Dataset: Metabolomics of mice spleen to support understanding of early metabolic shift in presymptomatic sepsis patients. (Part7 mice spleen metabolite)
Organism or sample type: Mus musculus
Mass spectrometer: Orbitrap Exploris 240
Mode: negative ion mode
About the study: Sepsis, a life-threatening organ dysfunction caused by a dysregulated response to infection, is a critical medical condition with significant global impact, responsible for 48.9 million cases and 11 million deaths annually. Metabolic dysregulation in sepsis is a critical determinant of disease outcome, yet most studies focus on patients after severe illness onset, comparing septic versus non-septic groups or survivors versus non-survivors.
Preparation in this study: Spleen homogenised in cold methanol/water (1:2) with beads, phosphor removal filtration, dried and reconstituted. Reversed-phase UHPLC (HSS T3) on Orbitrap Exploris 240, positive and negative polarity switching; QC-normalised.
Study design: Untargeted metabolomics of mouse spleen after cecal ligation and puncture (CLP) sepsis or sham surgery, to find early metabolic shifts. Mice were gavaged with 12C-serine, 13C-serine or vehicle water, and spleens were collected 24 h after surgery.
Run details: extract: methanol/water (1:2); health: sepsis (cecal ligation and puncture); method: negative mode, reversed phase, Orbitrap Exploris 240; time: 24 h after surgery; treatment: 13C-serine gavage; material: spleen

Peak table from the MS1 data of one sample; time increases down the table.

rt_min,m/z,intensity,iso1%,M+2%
6.17,451.168,2.2e5,-,-
6.17,518.320,1.8e5,-,-
6.17,814.422,1.5e5,-,-
6.17,532.163,1.3e5,-,-
6.17,324.133,1.1e5,-,-
6.17,669.337,1.1e5,-,-
6.17,366.215,1.1e5,-,-
6.17,573.753,1.0e5,-,-
6.17,318.167,8.9e4,-,-
6.17,297.143,8.4e4,-,-
6.17,145.051,7.9e4,-,-
6.17,417.000,6.1e4,-,-
6.18,420.218,4.2e5,-,-
6.18,465.272,2.9e5,-,-
6.18,783.475,2.3e5,36,-
6.18,453.226,2.0e5,-,-
6.18,526.230,1.9e5,-,-
6.18,713.376,1.8e5,-,-
6.18,402.149,1.3e5,-,-
6.18,782.405,8.3e4,-,-
6.18,356.183,6.9e4,-,-
6.18,315.927,6.3e4,-,-
6.18,646.358,6.1e4,-,-
6.19,471.225,4.8e5,-,-
6.19,142.051,4.7e5,-,-
6.19,148.044,3.5e5,-,-
6.19,370.002,2.7e5,18,29
6.19,432.153,2.2e5,-,-
6.19,495.283,2.2e5,-,-
6.19,336.157,1.7e5,-,-
6.19,560.113,1.6e5,-,-
6.19,303.096,1.6e5,-,-
6.19,849.448,1.5e5,-,-
6.19,710.363,1.1e5,-,-
6.19,359.974,1.1e5,-,-
6.19,229.119,1.0e5,-,-
6.19,360.981,8.0e4,-,-
6.19,361.971,7.9e4,-,-
6.19,289.980,7.8e4,-,-
6.19,784.411,6.9e4,-,-
6.20,554.147,5.2e5,37,-
6.20,399.189,4.4e5,16,-
6.20,584.158,4.0e5,-,-
6.20,590.124,3.7e5,-,-
6.20,354.007,3.5e5,-,-
6.20,365.044,3.3e5,-,-
6.20,746.421,2.6e5,-,-
6.20,568.300,2.5e5,-,-
6.20,335.034,2.5e5,-,-
6.20,333.107,2.3e5,-,-
6.20,620.135,2.1e5,-,-
6.20,325.005,1.5e5,-,-
6.20,389.984,1.3e5,-,-
6.20,494.273,1.2e5,-,-
6.20,356.004,1.1e5,-,-
6.20,376.037,1.1e5,-,-
6.20,367.044,1.1e5,-,-
6.20,889.442,1.1e5,-,-
6.20,390.992,1.0e5,-,-
6.20,570.143,1.0e5,-,-
6.20,430.210,1.0e5,30,-
6.20,493.234,9.8e4,-,-
6.20,349.102,9.6e4,-,-
6.20,523.221,8.6e4,-,-
6.20,360.042,8.4e4,-,-
6.20,636.338,8.3e4,-,-
6.20,391.981,8.2e4,-,-
6.20,291.116,7.2e4,-,-
6.20,433.032,7.0e4,-,-
6.20,480.964,6.8e4,-,-
6.20,357.011,6.7e4,-,-
6.20,486.194,6.7e4,-,-
6.20,401.094,6.6e4,-,-
6.22,386.154,3.6e5,-,-
6.22,316.151,2.9e5,14,-
6.22,542.283,2.8e5,20,-
6.22,436.197,2.6e5,20,-
6.22,508.278,2.5e5,-,-
6.22,259.130,2.0e5,-,-
6.22,484.197,2.0e5,-,-
6.22,514.214,1.9e5,-,-
6.22,338.149,1.8e5,18,39
6.22,355.015,1.8e5,-,-
6.22,562.214,1.6e5,-,-
6.22,511.217,1.3e5,-,-
6.22,463.219,1.3e5,-,-
6.22,567.298,1.1e5,-,-
6.22,308.138,1.1e5,-,-
6.22,470.310,8.5e4,-,-
6.22,601.768,7.8e4,-,-
6.22,392.989,6.7e4,-,-
6.22,493.267,6.3e4,-,-
6.23,392.183,4.1e5,19,-
6.23,129.056,3.7e5,-,-
6.23,416.165,2.1e5,16,-
6.23,747.369,1.9e5,-,-
6.23,330.167,1.7e5,-,-
6.23,380.146,1.3e5,-,-
6.24,501.218,3.9e5,22,-
6.24,423.202,3.1e5,-,-
6.24,331.141,1.9e5,-,-
6.24,302.172,1.6e5,15,-
6.24,450.221,1.3e5,-,-
6.24,387.225,1.3e5,-,-
6.24,373.209,1.2e5,-,-
6.24,450.150,8.6e4,-,-
6.24,362.175,8.1e4,-,-
6.24,229.874,6.8e4,-,-
6.25,790.390,3.5e5,44,-
6.25,406.050,3.0e5,-,-
6.25,322.141,2.6e5,-,-
6.25,135.902,2.5e5,-,-
6.25,396.022,1.6e5,-,-
6.25,288.157,1.4e5,-,-
6.25,402.149,1.4e5,-,-
6.25,498.341,1.3e5,-,-
6.25,400.134,1.3e5,-,-
6.25,322.118,1.2e5,-,-
6.25,125.873,8.2e4,-,-
6.25,436.134,7.7e4,-,-
6.26,225.897,3.3e5,-,-
6.26,444.196,2.9e5,20,-
6.26,366.180,2.6e5,-,-
6.26,341.183,1.9e5,-,-
6.26,375.121,1.7e5,-,-
6.26,387.189,1.5e5,-,-
6.26,312.193,1.4e5,-,-
6.26,275.104,1.1e5,-,-
6.26,389.183,1.1e5,-,-
6.26,315.096,1.1e5,-,-
6.26,392.031,1.1e5,-,-
6.26,553.300,9.2e4,34,-
6.26,215.869,9.1e4,-,-
6.26,376.209,8.6e4,-,-
6.26,137.899,8.2e4,-,-
6.26,460.192,8.1e4,-,-
6.26,211.918,7.8e4,-,-
6.26,382.175,7.7e4,-,-
6.26,368.177,7.6e4,-,-
6.26,217.866,7.2e4,-,-
6.26,309.110,6.1e4,-,-
6.27,805.926,3.8e5,79,-
6.27,814.350,3.2e5,43,-
6.27,136.910,2.2e5,-,-
6.27,458.299,1.5e5,-,-
6.27,429.236,1.1e5,-,-
6.28,164.072,1.8e5,-,-
6.28,644.306,1.5e5,-,-
6.28,525.268,1.4e5,-,-
6.28,323.125,1.2e5,-,-
6.28,463.220,1.1e5,-,-
6.28,672.364,1.0e5,-,-
6.28,158.082,9.7e4,-,-
6.28,778.361,8.1e4,-,-
6.28,132.868,7.8e4,-,-
6.29,372.214,4.9e5,-,-
6.29,358.198,4.4e5,-,-
6.29,414.186,2.1e5,-,-
6.29,387.138,1.8e5,-,-
6.29,605.295,1.7e5,-,-
6.29,332.165,1.4e5,-,-
6.29,301.081,1.3e5,-,-
6.29,379.024,1.1e5,-,-
6.29,298.177,1.1e5,-,-
6.29,513.341,9.8e4,-,-
6.29,241.119,7.7e4,-,-
6.29,314.172,6.3e4,-,-
6.29,742.344,6.2e4,-,-
6.30,503.309,4.5e5,-,-
6.30,89.024,4.0e5,-,-
6.30,83.152,2.3e5,-,-
6.30,83.208,2.0e5,-,-
6.30,336.170,1.4e5,-,-
6.30,820.434,1.1e5,103,-
6.31,354.021,3.1e5,-,-
6.31,346.198,3.0e5,-,-
6.31,356.017,1.7e5,-,-
6.31,357.025,1.7e5,-,-
6.31,778.926,1.5e5,114,-
6.31,357.214,1.5e5,-,-
6.31,338.167,8.5e4,-,-
6.31,428.288,7.8e4,-,-
6.33,230.153,5.3e5,-,-
6.33,481.301,4.9e5,28,-
6.33,185.166,4.4e5,-,-
6.33,512.230,4.3e5,-,-
6.33,370.084,3.7e5,18,47
6.33,319.052,3.2e5,13,44
6.33,689.399,2.8e5,70,-
6.33,536.309,2.7e5,-,-
6.33,515.239,2.6e5,-,-
6.33,365.131,2.2e5,-,-
6.33,265.133,2.0e5,-,-
6.33,556.241,2.0e5,-,-
6.33,397.068,1.9e5,-,-
6.33,475.011,1.9e5,-,-
6.33,355.028,1.9e5,-,-
6.33,352.151,1.8e5,-,-
6.33,358.084,1.6e5,-,-
6.33,546.212,1.3e5,-,-
